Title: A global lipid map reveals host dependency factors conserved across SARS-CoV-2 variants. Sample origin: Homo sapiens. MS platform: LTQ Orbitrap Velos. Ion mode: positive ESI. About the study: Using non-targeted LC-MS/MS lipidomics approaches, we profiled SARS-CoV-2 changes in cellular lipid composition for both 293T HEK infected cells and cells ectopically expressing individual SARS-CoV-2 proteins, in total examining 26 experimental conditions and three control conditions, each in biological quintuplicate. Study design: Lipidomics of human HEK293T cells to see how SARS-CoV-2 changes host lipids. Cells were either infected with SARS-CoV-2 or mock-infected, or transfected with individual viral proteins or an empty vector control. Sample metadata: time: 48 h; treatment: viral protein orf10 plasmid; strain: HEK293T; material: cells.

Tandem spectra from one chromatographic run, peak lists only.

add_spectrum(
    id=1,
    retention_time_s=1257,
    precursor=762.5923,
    mz_array=[184.0738,185.0775,186.0782],
    intensity_array=[100,22,8]
)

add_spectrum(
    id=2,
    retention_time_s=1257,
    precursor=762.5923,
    mz_array=[184.0214,185.0277,506.2838,719.5849,441.2704,186.0342,480.2803,718.5005],
    intensity_array=[100,26,17,8,7,6,4,3]
)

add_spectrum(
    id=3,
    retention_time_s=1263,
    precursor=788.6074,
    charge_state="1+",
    mz_array=[184.0133,185.0309,186.0679,506.3370],
    intensity_array=[100,19,6,4]
)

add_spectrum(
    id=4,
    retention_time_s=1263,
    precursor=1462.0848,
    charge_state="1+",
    mz_array=[603.5502,743.9608,984.7692,577.7136,718.7194,744.6570,717.3385,741.6497,547.6930],
    intensity_array=[100,50,32,32,30,27,20,6,3]
)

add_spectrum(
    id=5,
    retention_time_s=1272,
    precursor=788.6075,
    mz_array=[184.0738,185.0773,186.0781,506.2625],
    intensity_array=[100,21,8,3]
)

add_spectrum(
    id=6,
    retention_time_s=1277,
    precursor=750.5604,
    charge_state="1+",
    mz_array=[184.0736,185.0773,186.0779,146.9821,707.4918,125.0001],
    intensity_array=[100,25,9,3,3,2]
)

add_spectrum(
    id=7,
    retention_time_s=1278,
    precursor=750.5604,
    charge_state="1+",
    mz_array=[184.0476,626.6445,706.4894,663.5172,707.6733,185.0674,392.3821,625.6281,609.7456,186.2055,364.2574,604.4979,386.3372,662.5024],
    intensity_array=[100,35,32,29,22,19,14,13,8,5,5,4,4,4]
)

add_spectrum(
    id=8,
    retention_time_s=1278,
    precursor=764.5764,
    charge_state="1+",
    mz_array=[378.2787,387.2809,746.5240,404.3477,663.4926,361.3242,280.3119,623.6736,377.4286],
    intensity_array=[100,60,17,16,6,6,5,3,3]
)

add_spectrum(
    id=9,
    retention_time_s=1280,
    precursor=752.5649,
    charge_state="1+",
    mz_array=[390.2834,611.5192,363.2931,364.2700,734.5605,389.3574,693.5637,665.4833,709.4926,664.5162],
    intensity_array=[100,48,35,21,21,13,5,3,3,2]
)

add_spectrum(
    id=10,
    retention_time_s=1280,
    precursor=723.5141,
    mz_array=[625.5510,664.4727,599.6188,603.5735,184.0782,663.5803,706.4900,680.5759,608.3034,186.0024,577.6044,185.0595,598.9519,679.4810],
    intensity_array=[100,82,71,23,19,16,16,12,10,10,6,6,4,4]
)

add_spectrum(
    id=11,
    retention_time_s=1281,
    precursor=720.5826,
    mz_array=[184.0427,185.0162,186.1654,579.6344,480.4164,479.4160],
    intensity_array=[100,29,11,9,4,3]
)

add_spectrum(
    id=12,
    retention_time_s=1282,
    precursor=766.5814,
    mz_array=[707.5478,723.5127,625.5529,643.5300,164.0133,379.3195,378.3711,583.5159,748.5633],
    intensity_array=[100,78,42,5,4,4,3,3,3]
)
